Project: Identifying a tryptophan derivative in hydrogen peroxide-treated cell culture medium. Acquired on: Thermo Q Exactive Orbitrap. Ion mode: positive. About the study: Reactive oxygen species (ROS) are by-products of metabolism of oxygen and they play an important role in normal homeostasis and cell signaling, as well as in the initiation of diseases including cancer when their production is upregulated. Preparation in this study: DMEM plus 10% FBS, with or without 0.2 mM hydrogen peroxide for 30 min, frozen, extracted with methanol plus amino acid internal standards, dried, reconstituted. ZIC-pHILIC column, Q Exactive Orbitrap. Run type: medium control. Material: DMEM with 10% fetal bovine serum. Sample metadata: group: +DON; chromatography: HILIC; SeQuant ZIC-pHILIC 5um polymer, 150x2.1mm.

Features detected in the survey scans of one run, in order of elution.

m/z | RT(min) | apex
229.0901 | 20.08 | 4.2e4
122.0965 | 20.08 | 3.3e4
204.2257 | 20.08 | 2.4e4
174.9920 | 20.10 | 7.2e4
160.1805 | 20.10 | 3.8e4
176.9612 | 20.10 | 2.5e4
98.0604 | 20.10 | 2.3e4
185.1732 | 20.13 | 2.3e5
95.0860 | 20.13 | 2.4e4
276.0734 | 20.13 | 2.3e4
127.0978 | 20.15 | 7.2e4
75.0761 | 20.15 | 2.4e4
100.0397 | 20.15 | 2.3e4
138.1052 | 20.17 | 1.1e5
82.0143 | 20.17 | 2.9e4
185.1714 | 20.19 | 1.9e5
185.2633 | 20.19 | 3.5e4
136.1026 | 20.21 | 3.9e4
74.0855 | 20.21 | 2.2e4
121.0398 | 20.21 | 2.1e4
212.1494 | 20.24 | 5.3e4
304.9359 | 20.24 | 2.8e4
103.9559 | 20.24 | 2.1e4
185.0814 | 20.28 | 1.5e5
166.0459 | 20.28 | 4.4e4
175.0774 | 20.30 | 2.0e5
212.1512 | 20.30 | 5.8e4
175.0761 | 20.44 | 1.6e5
212.0386 | 20.44 | 6.3e4
144.9503 | 20.44 | 2.7e4
82.0144 | 20.44 | 2.6e4
175.1598 | 20.51 | 1.1e5
212.1497 | 20.55 | 5.9e4
185.0821 | 20.57 | 4.8e4
212.0396 | 20.57 | 4.5e4
189.1340 | 20.57 | 3.6e4
144.9509 | 20.57 | 2.1e4
175.0767 | 20.60 | 9.3e4
82.0144 | 20.85 | 2.4e4
175.1615 | 20.92 | 3.4e4
